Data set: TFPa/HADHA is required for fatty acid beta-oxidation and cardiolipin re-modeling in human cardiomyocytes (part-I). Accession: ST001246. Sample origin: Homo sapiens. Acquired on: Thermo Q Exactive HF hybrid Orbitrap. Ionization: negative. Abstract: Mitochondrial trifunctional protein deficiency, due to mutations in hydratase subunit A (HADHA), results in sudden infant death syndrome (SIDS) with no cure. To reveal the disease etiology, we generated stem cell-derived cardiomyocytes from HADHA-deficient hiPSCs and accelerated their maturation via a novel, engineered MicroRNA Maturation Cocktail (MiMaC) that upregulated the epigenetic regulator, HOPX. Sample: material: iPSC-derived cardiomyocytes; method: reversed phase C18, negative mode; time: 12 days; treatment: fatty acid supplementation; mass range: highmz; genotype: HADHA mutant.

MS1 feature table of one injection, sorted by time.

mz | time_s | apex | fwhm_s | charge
1505.1935 | 744 | 1.8e4 | 8 | -
1263.2744 | 745 | 2.4e4 | 4 | -
1231.2618 | 746 | 2.6e4 | 5 | 1
1312.3439 | 746 | 6.9e4 | 4 | 1
1244.2733 | 746 | 5.8e4 | 4 | 1
1285.3149 | 746 | 5.6e4 | 5 | -
1326.3586 | 746 | 5.0e4 | 4 | -
1298.3285 | 746 | 5.0e4 | 4 | 1
1258.2895 | 746 | 4.9e4 | 5 | 1
1726.8785 | 746 | 4.4e4 | 6 | 1
1712.8627 | 746 | 4.3e4 | 6 | 1
1272.3030 | 746 | 3.9e4 | 6 | 1
1503.2127 | 746 | 3.7e4 | 24 | -
1290.3020 | 746 | 3.6e4 | 3 | 1
1850.5608 | 746 | 3.0e4 | 18 | 1
1304.3180 | 746 | 2.9e4 | 4 | 1
1448.5482 | 746 | 2.7e4 | 5 | 1
1699.8500 | 746 | 2.6e4 | 8 | 1
1262.2719 | 746 | 2.6e4 | 5 | -
1276.2864 | 746 | 2.5e4 | 4 | 1
1474.5643 | 746 | 2.3e4 | 4 | 1
1745.3727 | 746 | 2.2e4 | 17 | -
1296.3558 | 746 | 2.1e4 | 3 | 1
1435.5351 | 746 | 2.1e4 | 7 | 1
1547.2364 | 746 | 2.1e4 | 8 | -
1310.3761 | 746 | 2.0e4 | 2 | 1
1426.4515 | 746 | 1.8e4 | 7 | -
1463.5690 | 746 | 1.7e4 | 4 | -
1544.2477 | 747 | 3.1e4 | 10 | -
1409.4355 | 747 | 1.8e4 | 4 | -
1212.3122 | 747 | 2.0e4 | 3 | -
1288.3222 | 748 | 3.0e4 | 4 | -
1477.5809 | 748 | 2.0e4 | 8 | -
1225.3259 | 748 | 6.7e4 | 4 | -
1354.3905 | 748 | 6.2e4 | 4 | 1
1286.3196 | 748 | 5.9e4 | 4 | 1
1327.3615 | 748 | 5.5e4 | 4 | -
1340.3745 | 748 | 5.2e4 | 4 | 1
1368.4038 | 748 | 5.0e4 | 4 | -
1755.9133 | 748 | 4.8e4 | 7 | -
1314.3494 | 748 | 4.6e4 | 6 | -
1301.3412 | 748 | 4.2e4 | 4 | 1
1332.3480 | 748 | 3.0e4 | 4 | 1
1741.8983 | 748 | 2.6e4 | 7 | -
1490.5949 | 748 | 2.6e4 | 4 | 1
1338.4014 | 748 | 2.5e4 | 4 | 1
1318.3318 | 748 | 2.2e4 | 3 | 1
1352.4216 | 748 | 2.2e4 | 4 | 1
1362.2701 | 748 | 2.1e4 | 2 | 1
1289.3166 | 748 | 2.0e4 | 6 | -
1516.6116 | 748 | 2.0e4 | 4 | 1
1467.4894 | 748 | 1.7e4 | 6 | -
1303.3350 | 749 | 2.1e4 | 5 | -
1559.6609 | 749 | 2.0e4 | 4 | -
1380.4484 | 749 | 2.0e4 | 4 | -
1253.3568 | 749 | 6.3e4 | 4 | 1
1300.3358 | 749 | 5.3e4 | 4 | -
1328.3656 | 749 | 5.2e4 | 5 | 1
1369.4074 | 749 | 5.2e4 | 6 | -
1382.4194 | 749 | 4.0e4 | 4 | -
1770.9349 | 749 | 3.7e4 | 7 | 1
1768.9259 | 749 | 3.7e4 | 7 | -
1756.9192 | 749 | 3.3e4 | 6 | 1
1346.3654 | 749 | 2.7e4 | 4 | 1
1315.3540 | 749 | 2.6e4 | 6 | -
1533.6439 | 749 | 1.9e4 | 7 | 1
1381.4518 | 750 | 1.9e4 | 2 | -
1396.4388 | 751 | 6.2e4 | 4 | 1
1769.9282 | 751 | 5.0e4 | 7 | -
1342.3816 | 751 | 4.8e4 | 6 | 1
1410.4512 | 751 | 4.8e4 | 5 | -
1370.4110 | 751 | 4.7e4 | 6 | -
1383.4209 | 751 | 4.6e4 | 4 | -
1394.2954 | 751 | 4.5e4 | 2 | 1
1754.9104 | 751 | 3.8e4 | 6 | -
1374.3947 | 751 | 3.6e4 | 4 | 1
1330.3667 | 751 | 3.4e4 | 5 | 1
1357.4001 | 751 | 3.3e4 | 5 | -
1388.4122 | 751 | 2.8e4 | 5 | -
1380.2829 | 751 | 2.5e4 | 2 | -
1560.6723 | 751 | 2.4e4 | 5 | -
1360.3780 | 751 | 2.3e4 | 3 | 1
1532.6418 | 751 | 2.1e4 | 5 | -
1316.3546 | 751 | 1.9e4 | 5 | -
1394.4687 | 751 | 1.8e4 | 4 | 1
1480.5068 | 751 | 1.8e4 | 4 | 1
1519.6270 | 751 | 1.8e4 | 9 | 1
1396.3029 | 751 | 2.1e4 | 2 | -
1381.2866 | 751 | 1.9e4 | 2 | -
1389.4134 | 751 | 2.2e4 | 4 | -
1574.6897 | 751 | 1.8e4 | 6 | -
1411.4537 | 752 | 5.0e4 | 6 | -
1438.4848 | 752 | 4.8e4 | 4 | 1
1424.4671 | 752 | 3.6e4 | 4 | 1
1452.4979 | 752 | 3.4e4 | 6 | -
1323.4355 | 752 | 2.6e4 | 4 | -
1372.4108 | 752 | 2.5e4 | 6 | -
1399.4458 | 752 | 2.2e4 | 7 | -
1358.3953 | 752 | 1.9e4 | 7 | -
1422.4964 | 752 | 1.9e4 | 3 | -
1322.4315 | 752 | 7.0e4 | 4 | -
1384.4260 | 752 | 3.4e4 | 6 | -
1371.4162 | 752 | 3.2e4 | 5 | -
1798.9681 | 752 | 2.4e4 | 7 | -
1402.4244 | 752 | 1.8e4 | 4 | -
1320.4241 | 753 | 1.4e5 | 4 | 1
1416.4431 | 753 | 2.7e4 | 4 | 1
1373.4090 | 753 | 1.8e4 | 7 | -
1453.5011 | 754 | 4.5e4 | 5 | -
1385.4326 | 754 | 3.1e4 | 5 | 1
1430.4606 | 754 | 2.4e4 | 4 | 1
1337.4503 | 754 | 5.3e4 | 4 | 1
1480.5321 | 754 | 5.2e4 | 4 | 1
1412.4584 | 754 | 4.8e4 | 5 | 1
1440.4906 | 754 | 4.0e4 | 6 | -
1426.4708 | 754 | 3.8e4 | 5 | 1
1466.5164 | 754 | 3.4e4 | 4 | 1
1494.5456 | 754 | 3.2e4 | 5 | -
1810.9734 | 754 | 3.0e4 | 7 | 1
1796.9578 | 754 | 2.9e4 | 7 | 1
1400.4448 | 754 | 2.1e4 | 5 | -
1825.9940 | 754 | 1.8e4 | 6 | -
1379.4969 | 754 | 5.2e4 | 4 | -
1414.4601 | 754 | 2.8e4 | 5 | -
1441.4920 | 754 | 2.0e4 | 7 | -
1458.4896 | 755 | 2.4e4 | 4 | -
1495.5481 | 755 | 3.9e4 | 5 | -
1853.0209 | 755 | 2.1e4 | 7 | 1
1406.5253 | 756 | 5.6e4 | 5 | -
1508.5640 | 756 | 2.9e4 | 4 | 1
1459.4914 | 756 | 2.2e4 | 4 | 1
1841.0149 | 756 | 2.0e4 | 8 | -
1472.5082 | 756 | 2.0e4 | 4 | 1
1839.0062 | 756 | 2.0e4 | 7 | -
1380.4958 | 756 | 2.0e4 | 4 | 1
1404.5174 | 756 | 9.1e4 | 5 | -
1522.5793 | 756 | 3.4e4 | 5 | 1
1454.5045 | 756 | 3.3e4 | 8 | 1
1855.0297 | 756 | 2.0e4 | 8 | -
1840.0079 | 757 | 2.9e4 | 7 | -
1405.5219 | 757 | 9.9e4 | 5 | -
1496.5518 | 757 | 2.9e4 | 6 | -
1536.5929 | 757 | 2.6e4 | 6 | -
1566.6321 | 757 | 2.5e4 | 5 | -
1510.5659 | 757 | 2.5e4 | 5 | -
1469.5228 | 757 | 2.4e4 | 5 | 1
1500.5363 | 757 | 1.8e4 | 4 | 1
1483.5380 | 757 | 1.8e4 | 7 | 1
1407.5287 | 757 | 1.8e4 | 5 | 1
1537.5961 | 758 | 3.1e4 | 5 | -
1550.6120 | 759 | 2.5e4 | 5 | 1
1460.5802 | 759 | 1.4e5 | 4 | 1
1474.5960 | 759 | 1.3e5 | 4 | 1
1446.5650 | 759 | 7.9e4 | 4 | 1
1564.6263 | 759 | 3.0e4 | 5 | 1
1538.5992 | 759 | 2.6e4 | 6 | -
1497.5561 | 759 | 2.1e4 | 6 | 1
1578.6395 | 759 | 2.1e4 | 6 | 1
1511.5706 | 759 | 1.9e4 | 4 | 1
1488.6125 | 760 | 3.7e4 | 4 | 1
1502.6279 | 761 | 6.8e4 | 3 | 1
1516.6436 | 761 | 5.3e4 | 3 | 1
